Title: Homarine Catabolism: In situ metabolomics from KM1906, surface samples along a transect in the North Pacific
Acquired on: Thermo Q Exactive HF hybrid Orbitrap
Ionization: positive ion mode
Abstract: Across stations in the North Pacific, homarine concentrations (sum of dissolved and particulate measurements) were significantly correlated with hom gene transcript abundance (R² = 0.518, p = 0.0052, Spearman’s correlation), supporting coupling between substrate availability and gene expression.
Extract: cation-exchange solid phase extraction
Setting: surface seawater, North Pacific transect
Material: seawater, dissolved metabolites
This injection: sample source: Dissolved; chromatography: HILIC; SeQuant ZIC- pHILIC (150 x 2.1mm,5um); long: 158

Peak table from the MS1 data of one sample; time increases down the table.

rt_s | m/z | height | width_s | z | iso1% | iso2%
423 | 213.114 | 1.7e4 | 8 | - | - | -
423 | 82.066 | 1.6e4 | 28 | - | - | -
424 | 100.040 | 2.3e4 | 41 | - | - | -
424 | 117.066 | 1.9e4 | 6 | - | - | -
424 | 141.091 | 1.7e4 | 50 | - | - | -
424 | 110.060 | 1.7e4 | 10 | - | - | -
425 | 109.102 | 2.7e4 | 38 | - | - | -
425 | 123.041 | 2.2e4 | 32 | - | - | -
425 | 314.147 | 2.2e4 | 61 | - | - | -
425 | 136.076 | 2.0e4 | 78 | - | - | -
425 | 129.102 | 1.9e4 | 26 | - | - | -
425 | 214.984 | 1.8e4 | 60 | - | - | -
425 | 189.149 | 1.8e4 | 11 | - | - | -
425 | 168.158 | 1.5e4 | 4 | - | - | -
426 | 112.087 | 3.7e4 | 30 | - | - | -
426 | 95.019 | 2.1e4 | 28 | - | - | -
426 | 234.918 | 2.1e4 | 8 | - | - | -
426 | 145.097 | 2.0e4 | 24 | - | - | -
426 | 240.919 | 2.0e4 | 9 | - | - | -
426 | 680.480 | 1.9e4 | 7 | - | - | -
426 | 239.128 | 1.8e4 | 8 | - | - | -
426 | 176.092 | 1.6e4 | 35 | - | - | -
426 | 146.081 | 1.4e4 | 9 | - | - | -
426 | 174.185 | 1.4e4 | 15 | - | - | -
427 | 469.938 | 2.2e4 | 7 | - | - | -
427 | 242.223 | 2.0e4 | 43 | - | - | -
427 | 164.067 | 2.0e4 | 11 | - | - | -
427 | 128.144 | 1.8e4 | 36 | - | - | -
427 | 198.113 | 1.8e4 | 42 | - | - | -
427 | 322.910 | 1.7e4 | 7 | - | - | -
427 | 204.044 | 1.6e4 | 9 | - | - | -
427 | 132.121 | 1.5e4 | 8 | - | - | -
428 | 316.188 | 2.9e4 | 8 | - | - | -
428 | 127.087 | 2.8e4 | 61 | - | - | -
428 | 445.165 | 2.4e4 | 6 | - | - | -
428 | 478.865 | 2.0e4 | 14 | - | - | -
428 | 153.077 | 1.9e4 | 7 | - | - | -
429 | 150.027 | 2.6e4 | 15 | - | - | -
429 | 158.081 | 2.4e4 | 22 | - | - | -
429 | 304.248 | 2.4e4 | 24 | - | - | -
430 | 133.134 | 3.5e4 | 18 | - | - | -
430 | 212.212 | 3.1e4 | 28 | - | - | -
430 | 155.107 | 2.3e4 | 41 | - | - | -
430 | 102.067 | 2.0e4 | 7 | - | - | -
430 | 170.154 | 2.1e4 | 22 | - | - | -
431 | 474.894 | 4.3e4 | 15 | - | - | -
431 | 150.964 | 3.6e4 | 6 | - | - | -
431 | 399.891 | 3.5e4 | 11 | - | - | -
431 | 382.877 | 2.8e4 | 12 | - | - | -
431 | 332.186 | 2.6e4 | 85 | - | - | -
431 | 251.223 | 2.2e4 | 15 | - | - | -
431 | 148.039 | 2.1e4 | 21 | - | - | -
431 | 104.969 | 1.9e4 | 6 | - | - | -
431 | 209.013 | 1.9e4 | 8 | - | - | -
432 | 279.159 | 6.0e4 | 96 | - | - | -
432 | 356.880 | 4.2e4 | 16 | - | - | -
432 | 195.088 | 3.6e4 | 49 | - | - | -
432 | 140.959 | 3.3e4 | 10 | - | - | -
432 | 159.030 | 3.0e4 | 34 | - | - | -
432 | 213.093 | 3.0e4 | 5 | - | - | -
432 | 113.071 | 2.7e4 | 32 | - | - | -
433 | 199.127 | 3.8e4 | 16 | - | - | -
433 | 357.098 | 3.2e4 | 15 | - | - | -
433 | 191.164 | 2.6e4 | 20 | - | - | -
434 | 142.080 | 6.4e4 | 6 | - | - | -
434 | 148.097 | 5.1e4 | 15 | - | - | -
434 | 172.097 | 3.9e4 | 48 | - | - | -
434 | 166.050 | 3.6e4 | 8 | - | - | -
435 | 136.994 | 5.2e4 | 7 | - | - | -
436 | 188.128 | 3.8e4 | 7 | - | - | -
437 | 396.916 | 7.4e4 | 16 | - | - | -
437 | 240.142 | 7.4e4 | 98 | - | - | -
437 | 115.948 | 4.3e4 | 16 | - | - | -
437 | 168.946 | 4.0e4 | 9 | - | - | -
437 | 181.645 | 3.8e4 | 14 | - | - | -
438 | 235.081 | 7.0e4 | 14 | - | - | -
439 | 290.269 | 6.6e4 | 22 | - | - | -
439 | 392.288 | 5.1e4 | 13 | - | - | -
439 | 391.961 | 4.9e4 | 26 | - | - | -
439 | 118.181 | 6.3e4 | 4 | - | - | -
440 | 191.111 | 6.9e4 | 11 | - | - | -
440 | 160.097 | 6.6e4 | 18 | - | - | -
440 | 218.936 | 5.3e4 | 21 | - | - | -
440 | 102.055 | 3.9e4 | 10 | - | - | -
441 | 139.988 | 6.3e4 | 13 | - | - | -
441 | 163.001 | 5.7e4 | 6 | - | - | -
441 | 88.051 | 5.0e4 | 19 | - | - | -
443 | 86.097 | 6.9e4 | 26 | - | - | -
443 | 181.646 | 6.5e4 | 5 | - | - | -
443 | 180.381 | 6.0e4 | 7 | - | - | -
443 | 343.296 | 5.6e4 | 33 | - | - | -
443 | 256.264 | 5.6e4 | 206 | - | - | -
444 | 220.133 | 7.1e4 | 115 | - | - | -
447 | 230.248 | 6.3e4 | 26 | - | - | -
447 | 74.061 | 5.5e4 | 6 | - | - | -
447 | 223.096 | 4.1e4 | 5 | - | - | -
449 | 191.111 | 6.3e4 | 87 | - | - | -
451 | 96.045 | 6.6e4 | 25 | - | - | -
451 | 207.018 | 5.9e4 | 10 | - | - | -
451 | 82.053 | 4.9e4 | 14 | - | - | -
452 | 111.056 | 6.5e4 | 13 | - | - | -
453 | 144.077 | 7.1e4 | 26 | - | - | -
453 | 210.197 | 6.0e4 | 46 | - | - | -
453 | 96.056 | 5.6e4 | 14 | - | - | -
453 | 103.087 | 5.2e4 | 54 | - | - | -
454 | 73.077 | 7.0e4 | 150 | - | - | -
454 | 149.060 | 6.6e4 | 5 | - | - | -
454 | 93.041 | 5.5e4 | 7 | - | - | -
454 | 125.090 | 4.8e4 | 11 | - | - | -
455 | 85.077 | 6.2e4 | 85 | - | - | -
455 | 290.269 | 5.6e4 | 15 | - | - | -
455 | 166.059 | 5.5e4 | 11 | - | - | -
455 | 215.088 | 5.5e4 | 7 | - | - | -
455 | 424.264 | 4.9e4 | 32 | - | - | -
456 | 112.076 | 7.0e4 | 44 | - | - | -
456 | 155.054 | 4.4e4 | 7 | - | - | -
457 | 241.059 | 5.0e4 | 49 | - | - | -
457 | 355.368 | 4.5e4 | 28 | - | - | -
457 | 156.138 | 4.2e4 | 21 | - | - | -
457 | 91.051 | 3.9e4 | 9 | - | - | -
457 | 84.057 | 3.2e4 | 11 | - | - | -
458 | 89.071 | 6.4e4 | 149 | - | - | -
458 | 112.096 | 4.1e4 | 4 | - | - | -
458 | 340.268 | 4.0e4 | 51 | - | - | -
458 | 158.118 | 3.1e4 | 27 | - | - | -
458 | 216.067 | 3.1e4 | 7 | - | - | -
459 | 240.142 | 4.9e4 | 76 | - | - | -
459 | 178.986 | 4.2e4 | 7 | - | - | -
459 | 67.042 | 2.7e4 | 9 | - | - | -
460 | 354.099 | 5.4e4 | 6 | - | - | -
460 | 207.018 | 4.9e4 | 100 | - | - | -
460 | 95.086 | 4.9e4 | 7 | - | - | -
460 | 142.080 | 4.9e4 | 6 | - | - | -
460 | 172.097 | 3.4e4 | 25 | - | - | -
460 | 536.166 | 3.3e4 | 9 | - | - | -
460 | 93.138 | 4.5e4 | 22 | - | - | -
460 | 138.066 | 3.5e4 | 6 | - | - | -
460 | 174.113 | 2.6e4 | 18 | - | - | -
460 | 313.176 | 2.3e4 | 47 | - | - | -
462 | 313.996 | 5.1e4 | 51 | - | - | -
462 | 392.935 | 3.6e4 | 6 | - | - | -
462 | 369.135 | 3.2e4 | 20 | - | - | -
462 | 156.150 | 3.1e4 | 11 | - | - | -
462 | 142.061 | 2.8e4 | 6 | - | - | -
462 | 396.395 | 2.3e4 | 17 | - | - | -
462 | 213.160 | 2.2e4 | 24 | - | - | -
462 | 73.085 | 2.2e4 | 94 | - | - | -
462 | 111.044 | 6.6e4 | 20 | - | - | -
462 | 256.264 | 5.8e4 | 49 | - | - | -
462 | 139.988 | 4.1e4 | 102 | - | - | -
462 | 286.117 | 2.6e4 | 14 | - | - | -
462 | 105.034 | 2.0e4 | 18 | - | - | -
463 | 100.051 | 4.0e4 | 19 | - | - | -
463 | 69.045 | 3.5e4 | 18 | - | - | -
463 | 178.123 | 2.4e4 | 166 | - | - | -
463 | 82.066 | 1.6e4 | 5 | - | - | -
463 | 71.069 | 1.6e4 | 5 | - | - | -
464 | 138.137 | 5.7e4 | 23 | - | - | -
464 | 208.127 | 4.0e4 | 39 | - | - | -
464 | 140.107 | 3.1e4 | 18 | - | - | -
464 | 183.161 | 2.6e4 | 8 | - | - | -
464 | 318.028 | 2.1e4 | 49 | - | - | -
464 | 114.055 | 2.1e4 | 15 | - | - | -
464 | 230.065 | 2.1e4 | 22 | - | - | -
464 | 338.870 | 2.0e4 | 38 | - | - | -
464 | 209.013 | 2.0e4 | 34 | - | - | -
464 | 125.082 | 1.9e4 | 37 | - | - | -
464 | 105.069 | 1.5e4 | 7 | - | - | -
464 | 330.264 | 1.4e4 | 8 | - | - | -
464 | 286.213 | 1.4e4 | 23 | - | - | -
465 | 316.188 | 3.5e4 | 36 | - | - | -
465 | 358.201 | 3.1e4 | 22 | - | - | -
465 | 332.186 | 2.7e4 | 22 | - | - | -
465 | 196.028 | 1.6e4 | 17 | - | - | -
465 | 192.123 | 1.5e4 | 8 | - | - | -
466 | 304.248 | 2.0e4 | 67 | - | - | -
466 | 136.112 | 1.7e4 | 7 | - | - | -
467 | 89.080 | 3.6e4 | 38 | - | - | -
467 | 141.034 | 3.3e4 | 20 | - | - | -
467 | 186.113 | 1.8e4 | 14 | - | - | -
467 | 196.080 | 1.6e4 | 10 | - | - | -
468 | 109.040 | 4.7e4 | 23 | - | - | -
468 | 165.139 | 1.9e4 | 32 | - | - | -
468 | 402.885 | 1.8e4 | 9 | - | - | -
468 | 133.105 | 1.7e4 | 44 | - | - | -
468 | 204.123 | 1.6e4 | 8 | - | - | -
468 | 108.045 | 1.5e4 | 8 | - | - | -
469 | 285.200 | 2.6e4 | 47 | - | - | -
469 | 708.511 | 2.4e4 | 18 | - | - | -
469 | 164.971 | 1.8e4 | 18 | - | - | -
469 | 188.027 | 1.8e4 | 35 | - | - | -
469 | 164.982 | 1.5e4 | 9 | - | - | -
469 | 182.118 | 1.4e4 | 7 | - | - | -
470 | 112.087 | 4.5e4 | 40 | - | - | -
470 | 98.090 | 3.2e4 | 8 | - | - | -
470 | 122.071 | 2.3e4 | 8 | - | - | -
470 | 199.054 | 2.0e4 | 9 | - | - | -
470 | 198.149 | 1.7e4 | 22 | - | - | -
470 | 84.081 | 1.7e4 | 30 | - | - | -
470 | 137.107 | 1.4e4 | 14 | - | - | -
471 | 447.347 | 1.7e4 | 11 | - | - | -
472 | 295.058 | 2.0e4 | 15 | - | - | -
473 | 230.098 | 2.0e4 | 18 | - | - | -
473 | 556.843 | 1.9e4 | 27 | - | - | -
473 | 216.159 | 1.5e4 | 16 | - | - | -
474 | 158.165 | 4.7e4 | 150 | - | - | -
474 | 244.264 | 2.3e4 | 31 | - | - | -
474 | 128.107 | 2.1e4 | 61 | - | - | -
474 | 314.147 | 1.9e4 | 32 | - | - | -
474 | 180.102 | 1.7e4 | 7 | - | - | -
474 | 371.327 | 1.7e4 | 33 | - | - | -
474 | 230.085 | 1.6e4 | 9 | - | - | -
474 | 139.075 | 1.4e4 | 16 | - | - | -
475 | 252.080 | 1.9e4 | 20 | - | - | -
475 | 318.300 | 1.6e4 | 8 | - | - | -
475 | 73.040 | 1.5e4 | 25 | - | - | -
476 | 360.181 | 2.4e4 | 15 | - | - | -
476 | 256.059 | 2.2e4 | 30 | - | - | -
476 | 243.055 | 2.0e4 | 29 | - | - | -
476 | 340.348 | 1.6e4 | 18 | - | - | -
476 | 126.074 | 1.6e4 | 41 | - | - | -
476 | 343.154 | 1.5e4 | 28 | - | - | -
476 | 96.033 | 1.4e4 | 9 | - | - | -
477 | 125.107 | 5.8e4 | 92 | - | - | -
477 | 492.324 | 3.6e4 | 52 | - | - | -
477 | 107.967 | 2.9e4 | 40 | - | - | -
477 | 162.111 | 2.3e4 | 12 | - | - | -
477 | 158.137 | 1.6e4 | 14 | - | - | -
477 | 289.248 | 1.6e4 | 27 | - | - | -
477 | 388.212 | 1.5e4 | 7 | - | - | -
477 | 475.893 | 1.4e4 | 19 | - | - | -
477 | 262.144 | 1.4e4 | 9 | - | - | -
478 | 86.035 | 2.2e4 | 17 | - | - | -
478 | 477.869 | 1.9e4 | 8 | - | - | -
478 | 110.060 | 1.8e4 | 44 | - | - | -
478 | 304.175 | 1.6e4 | 6 | - | - | -
478 | 242.223 | 1.5e4 | 8 | - | - | -
478 | 319.055 | 1.4e4 | 17 | - | - | -
478 | 129.077 | 1.4e4 | 33 | - | - | -
479 | 335.978 | 3.9e4 | 36 | - | - | -
479 | 174.124 | 2.9e4 | 22 | - | - | -
479 | 170.154 | 1.8e4 | 24 | - | - | -
479 | 275.175 | 1.7e4 | 11 | - | - | -
479 | 166.086 | 1.5e4 | 21 | - | - | -
479 | 179.064 | 1.5e4 | 18 | - | - | -
480 | 144.066 | 2.0e4 | 30 | - | - | -
480 | 115.050 | 1.9e4 | 33 | - | - | -
480 | 192.092 | 1.7e4 | 11 | - | - | -
481 | 279.903 | 2.0e4 | 24 | - | - | -
481 | 218.211 | 1.8e4 | 13 | - | - | -
481 | 230.048 | 1.6e4 | 13 | - | - | -
482 | 227.284 | 1.8e4 | 10 | - | - | -
483 | 378.862 | 2.3e4 | 26 | - | - | -
484 | 136.022 | 6.1e4 | 29 | - | - | -
484 | 212.033 | 4.2e4 | 30 | - | - | -
484 | 234.918 | 2.3e4 | 27 | - | - | -
485 | 161.092 | 3.2e4 | 21 | - | - | -
485 | 99.092 | 2.1e4 | 66 | - | - | -
485 | 680.481 | 1.9e4 | 95 | - | - | -
485 | 227.201 | 1.6e4 | 15 | - | - | -
485 | 402.884 | 1.6e4 | 19 | - | - | -
485 | 425.267 | 1.6e4 | 38 | - | - | -
486 | 182.093 | 4.9e4 | 21 | - | - | -
486 | 85.051 | 2.6e4 | 16 | - | - | -
486 | 200.128 | 1.5e4 | 8 | - | - | -
487 | 159.076 | 2.3e4 | 30 | - | - | -
487 | 176.128 | 1.7e4 | 20 | - | - | -
487 | 416.373 | 1.6e4 | 23 | - | - | -
487 | 432.238 | 1.6e4 | 16 | - | - | -
488 | 190.050 | 5.9e4 | 24 | - | - | -
488 | 108.045 | 1.6e4 | 9 | - | - | -
488 | 226.211 | 1.5e4 | 16 | - | - | -
489 | 163.050 | 4.8e4 | 20 | - | - | -
489 | 75.094 | 2.1e4 | 232 | - | - | -
489 | 170.118 | 2.0e4 | 43 | - | - | -
489 | 131.045 | 1.6e4 | 17 | - | - | -
489 | 136.112 | 1.5e4 | 14 | - | - | -
490 | 168.066 | 2.1e4 | 16 | - | - | -
491 | 230.175 | 1.8e4 | 5 | - | - | -
491 | 139.112 | 1.6e4 | 9 | - | - | -
491 | 137.984 | 1.6e4 | 18 | - | - | -
491 | 158.137 | 1.6e4 | 24 | - | - | -
492 | 188.128 | 2.3e4 | 46 | - | - | -
492 | 188.032 | 2.3e4 | 42 | - | - | -
492 | 105.068 | 1.7e4 | 19 | - | - | -
492 | 97.051 | 1.6e4 | 9 | - | - | -
492 | 210.930 | 1.5e4 | 11 | - | - | -
493 | 198.149 | 1.9e4 | 38 | - | - | -
493 | 397.916 | 1.9e4 | 33 | - | - | -
493 | 174.994 | 1.8e4 | 12 | - | - | -
493 | 89.060 | 1.5e4 | 14 | - | - | -
493 | 284.295 | 1.5e4 | 17 | - | - | -
494 | 149.971 | 2.3e4 | 17 | - | - | -
494 | 175.108 | 2.3e4 | 34 | - | - | -
494 | 318.939 | 2.1e4 | 20 | - | - | -
494 | 96.033 | 1.6e4 | 18 | - | - | -
495 | 185.092 | 3.0e4 | 22 | - | - | -
495 | 147.973 | 1.8e4 | 17 | - | - | -
495 | 68.050 | 1.7e4 | 25 | - | - | -
495 | 261.144 | 1.5e4 | 44 | - | - | -
496 | 165.924 | 3.4e4 | 21 | - | - | -
496 | 158.081 | 2.7e4 | 71 | - | - | -
496 | 104.107 | 2.5e4 | 53 | - | - | -
496 | 422.845 | 1.7e4 | 9 | - | - | -
497 | 185.068 | 4.8e4 | 30 | - | - | -
497 | 140.871 | 1.7e4 | 9 | - | - | -
497 | 87.064 | 1.5e4 | 28 | - | - | -
498 | 112.051 | 5.9e4 | 25 | - | - | -
498 | 337.983 | 4.7e4 | 23 | - | - | -
498 | 335.986 | 3.8e4 | 16 | - | - | -
498 | 134.081 | 3.8e4 | 22 | - | - | -
498 | 167.922 | 3.3e4 | 21 | - | - | -
498 | 98.090 | 2.3e4 | 24 | - | - | -
498 | 244.093 | 2.0e4 | 16 | - | - | -
498 | 210.930 | 1.9e4 | 17 | - | - | -
498 | 252.144 | 1.7e4 | 27 | - | - | -
499 | 244.264 | 2.2e4 | 8 | - | - | -
499 | 230.065 | 1.7e4 | 27 | - | - | -
500 | 93.045 | 3.1e4 | 67 | - | - | -
500 | 198.185 | 2.8e4 | 83 | - | - | -
500 | 212.212 | 2.7e4 | 80 | - | - | -
501 | 256.166 | 2.7e4 | 72 | - | - | -
501 | 105.068 | 1.9e4 | 58 | - | - | -
501 | 129.102 | 1.8e4 | 54 | - | - | -
501 | 241.003 | 1.4e4 | 9 | - | - | -
502 | 98.090 | 3.0e4 | 10 | - | - | -
502 | 199.127 | 2.2e4 | 18 | - | - | -
502 | 342.107 | 1.5e4 | 14 | - | - | -
503 | 117.066 | 3.8e4 | 25 | - | - | -
503 | 182.048 | 2.8e4 | 39 | - | - | -
503 | 140.143 | 2.2e4 | 101 | - | - | -
503 | 395.920 | 2.0e4 | 56 | - | - | -
503 | 198.113 | 2.0e4 | 23 | - | - | -
503 | 189.123 | 1.9e4 | 54 | - | - | -
503 | 140.082 | 1.8e4 | 45 | - | - | -
503 | 290.007 | 1.7e4 | 15 | - | - | -
503 | 168.065 | 1.5e4 | 4 | - | - | -
504 | 138.028 | 4.3e4 | 20 | - | - | -
504 | 258.117 | 3.7e4 | 20 | - | - | -
504 | 227.201 | 1.8e4 | 6 | - | - | -
504 | 243.055 | 1.7e4 | 7 | - | - | -
504 | 111.081 | 1.5e4 | 23 | - | - | -
504 | 289.249 | 1.4e4 | 8 | - | - | -
505 | 113.033 | 2.7e4 | 20 | - | - | -
505 | 107.050 | 2.4e4 | 29 | - | - | -
505 | 117.139 | 2.3e4 | 79 | - | - | -
505 | 304.175 | 1.4e4 | 8 | - | - | -
506 | 154.057 | 7.1e4 | 21 | - | - | -
506 | 164.092 | 2.4e4 | 32 | - | - | -
506 | 73.065 | 2.0e4 | 23 | - | - | -
506 | 65.027 | 1.5e4 | 8 | - | - | -
507 | 72.045 | 1.7e4 | 5 | - | - | -
507 | 73.040 | 1.6e4 | 11 | - | - | -
508 | 176.039 | 2.2e4 | 12 | - | - | -
508 | 141.955 | 1.7e4 | 24 | - | - | -
508 | 96.033 | 1.6e4 | 12 | - | - | -
509 | 199.018 | 3.0e4 | 14 | - | - | -
509 | 225.134 | 1.5e4 | 14 | - | - | -
509 | 286.117 | 1.5e4 | 12 | - | - | -
509 | 136.022 | 6.5e4 | 17 | - | - | -
509 | 156.051 | 4.5e4 | 20 | - | - | -
509 | 285.145 | 3.3e4 | 22 | - | - | -
509 | 156.038 | 2.2e4 | 23 | - | - | -
509 | 228.143 | 2.1e4 | 11 | - | - | -
509 | 196.081 | 2.0e4 | 33 | - | - | -
509 | 131.163 | 1.8e4 | 11 | - | - | -
509 | 174.039 | 1.7e4 | 13 | - | - | -
509 | 179.064 | 1.7e4 | 14 | - | - | -
509 | 209.013 | 1.6e4 | 22 | - | - | -
509 | 89.060 | 1.5e4 | 5 | - | - | -
510 | 193.010 | 5.5e4 | 14 | - | - | -
510 | 142.080 | 3.3e4 | 6 | - | - | -
510 | 276.128 | 3.2e4 | 12 | - | - | -
510 | 106.075 | 2.5e4 | 29 | - | - | -
510 | 115.076 | 2.0e4 | 31 | - | - | -
510 | 114.055 | 1.9e4 | 29 | - | - | -
510 | 144.063 | 1.8e4 | 10 | - | - | -
510 | 185.076 | 1.8e4 | 21 | - | - | -
510 | 96.078 | 1.7e4 | 8 | - | - | -
511 | 148.097 | 7.6e4 | 26 | - | - | -
511 | 146.118 | 5.2e4 | 21 | - | - | -
511 | 218.063 | 3.8e4 | 19 | - | - | -
512 | 157.097 | 3.1e4 | 19 | - | - | -
512 | 98.091 | 2.6e4 | 11 | - | - | -
512 | 185.165 | 1.7e4 | 18 | - | - | -
512 | 141.983 | 1.7e4 | 17 | - | - | -
512 | 222.950 | 1.4e4 | 7 | - | - | -
513 | 231.052 | 5.2e4 | 14 | - | - | -
513 | 130.123 | 1.8e4 | 25 | - | - | -
513 | 129.077 | 1.6e4 | 5 | - | - | -
514 | 140.034 | 5.3e4 | 20 | - | - | -
514 | 342.107 | 1.8e4 | 6 | - | - | -
514 | 234.134 | 1.8e4 | 10 | - | - | -
515 | 122.031 | 3.3e4 | 18 | - | - | -
515 | 315.039 | 2.3e4 | 18 | - | - | -
515 | 129.066 | 2.1e4 | 52 | - | - | -
515 | 136.112 | 1.7e4 | 10 | - | - | -
515 | 166.061 | 1.5e4 | 8 | - | - | -
516 | 147.047 | 1.7e4 | 8 | - | - | -
516 | 144.102 | 1.5e4 | 28 | - | - | -
